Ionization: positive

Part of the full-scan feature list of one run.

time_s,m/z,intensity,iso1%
648,297.080,3.1e1,-
648,133.930,3.1e1,-
648,113.965,3.0e1,-
649,141.984,2.8e1,-
649,284.908,2.5e1,-
650,174.957,2.8e1,-
650,141.956,2.8e1,-
651,133.974,4.9e1,-
651,397.377,2.5e1,-
652,518.319,5.3e1,-
653,158.958,3.0e1,-
654,187.922,3.1e1,-
655,182.957,7.0e1,-
655,135.926,2.7e1,-
656,313.898,2.9e1,-
657,158.963,2.9e1,-
657,140.992,8.7e1,-
657,456.669,4.4e1,53
657,108.905,2.6e1,-
658,141.956,2.7e1,-
658,140.951,5.9e1,-
658,521.335,5.0e1,-
658,114.957,3.8e1,-
659,141.981,4.1e1,-
661,178.989,3.5e1,-
661,174.956,2.9e1,-
662,149.022,5.4e1,-
662,140.948,4.5e1,-
662,133.930,2.9e1,-
663,284.906,2.7e1,-
663,178.991,2.7e1,-
664,125.965,3.4e1,-
664,113.014,3.3e1,-
664,185.925,2.5e1,-
665,140.992,9.2e1,-
665,353.260,2.4e1,-
666,156.986,2.9e1,-
666,297.081,2.8e1,-
666,142.992,4.6e1,-
666,114.958,3.1e1,-
666,153.960,2.3e1,-
667,397.378,4.3e1,-
668,140.996,6.8e1,-
668,187.925,2.3e1,-
669,479.292,4.9e1,-
670,391.276,3.6e1,-
670,178.989,2.6e1,-
670,106.906,2.6e1,-
670,186.976,7.3e1,-
670,158.964,3.2e1,-
670,141.953,3.1e1,-
671,245.876,5.0e1,-
671,142.987,4.6e1,-
671,284.903,3.1e1,-
673,397.377,4.6e1,-
673,137.961,3.4e1,-
673,223.985,2.5e1,-
673,147.932,9.8e1,-
674,178.986,2.7e1,-
674,187.922,2.6e1,-
675,140.949,5.1e1,-
675,284.906,3.0e1,-
675,245.879,4.9e1,-
676,102.506,3.2e1,-
677,101.008,8.7e1,-
677,137.966,3.7e1,-
677,186.980,6.4e1,-
677,140.954,5.6e1,-
677,100.957,3.2e1,-
678,133.973,4.1e1,-
679,397.379,6.3e1,-
679,391.283,2.6e1,-
679,102.127,2.7e1,-
680,153.956,2.7e1,-
680,174.954,2.4e1,-
680,185.920,2.3e1,-
681,479.287,4.3e1,-
682,176.953,2.5e1,-
682,456.676,2.3e1,-
683,133.975,4.6e1,-
683,119.957,2.5e1,-
684,178.988,2.8e1,-
684,141.960,2.7e1,-
684,140.952,5.5e1,-
687,245.876,5.7e1,-
687,141.986,2.5e1,-
689,186.977,6.7e1,-
689,111.519,6.6e1,-
689,243.881,1.0e2,24
689,154.965,5.3e1,-
689,187.922,2.7e1,-
690,144.982,2.3e1,-
690,113.966,2.8e1,-
690,297.075,2.7e1,-
691,108.906,2.4e1,-
691,114.955,3.2e1,-
692,113.013,3.7e1,-
692,113.524,2.3e1,-
693,140.949,3.7e1,-
693,135.929,2.4e1,-
694,297.081,2.6e1,-
695,141.983,3.6e1,-
695,156.988,2.9e1,-
695,114.958,2.9e1,-
696,186.978,6.6e1,-
697,125.964,3.1e1,-
697,140.950,4.3e1,-
698,245.878,6.0e1,-
698,140.953,5.1e1,-
699,149.022,6.0e1,-
699,391.275,2.3e1,-
700,133.930,3.2e1,-
700,391.281,2.9e1,-
700,149.933,8.2e1,-
700,114.954,3.0e1,-
701,297.075,2.6e1,-
701,142.987,4.6e1,-
702,398.381,2.7e1,-
702,141.956,2.7e1,-
702,137.963,3.9e1,-
703,187.921,2.3e1,-
703,484.382,2.8e1,-
704,108.514,3.4e1,-
704,528.410,2.5e1,-
705,133.974,5.0e1,-
706,140.993,8.5e1,-
706,244.883,2.3e1,-
707,297.080,3.4e1,24
708,142.989,4.1e1,-
709,135.969,3.7e1,-
709,124.962,2.4e1,-
710,186.978,5.9e1,-
710,223.986,3.7e1,-
710,106.906,2.7e1,-
710,177.052,6.1e1,-
711,139.987,7.7e1,-
711,455.288,3.4e1,-
711,102.127,2.8e1,-
712,397.377,8.0e1,-
712,133.930,2.8e1,-
712,178.989,2.7e1,-
713,174.959,2.6e1,-
713,114.955,3.1e1,-
713,284.909,2.8e1,-
714,277.173,5.8e1,-
714,100.954,2.9e1,-
715,147.935,8.9e1,-
716,277.177,5.7e1,-
716,245.880,5.2e1,-
716,133.933,2.7e1,-
717,102.128,2.5e1,-
717,141.986,3.4e1,-
717,455.288,2.8e1,-
718,484.372,2.5e1,-
718,284.904,3.1e1,-
719,147.931,9.5e1,-
719,137.965,2.9e1,-
719,297.075,2.4e1,-
719,141.982,4.6e1,-
719,100.959,3.4e1,-
719,391.283,2.8e1,-
720,277.176,5.4e1,-
721,186.979,7.4e1,-
721,244.884,2.8e1,-
722,245.876,6.0e1,-
722,144.982,2.5e1,-
723,673.283,2.5e1,-
724,147.934,8.7e1,-
724,100.958,3.8e1,-
724,137.964,3.3e1,-
724,140.993,8.5e1,-
724,144.985,2.8e1,-
726,142.992,3.5e1,-
726,147.932,9.5e1,-
726,139.986,7.7e1,-
726,108.906,3.0e1,-
727,140.951,5.4e1,-
727,497.333,5.0e1,-
727,391.280,2.4e1,-
727,112.515,3.9e1,-
727,174.962,2.7e1,-
727,398.383,2.3e1,-
728,244.878,2.8e1,-
728,522.347,2.6e1,-
728,113.014,3.3e1,-
729,141.955,2.8e1,-
729,223.985,3.3e1,-
729,284.903,2.9e1,-
729,484.380,2.6e1,-
730,398.379,2.3e1,-
730,297.079,2.9e1,-
731,140.995,6.8e1,-
732,133.929,3.2e1,-
732,440.349,2.5e1,-
732,445.309,2.4e1,-
734,142.990,4.5e1,-
735,522.348,5.2e1,-
735,154.968,4.5e1,-
736,497.339,5.5e1,-
736,277.177,4.3e1,-
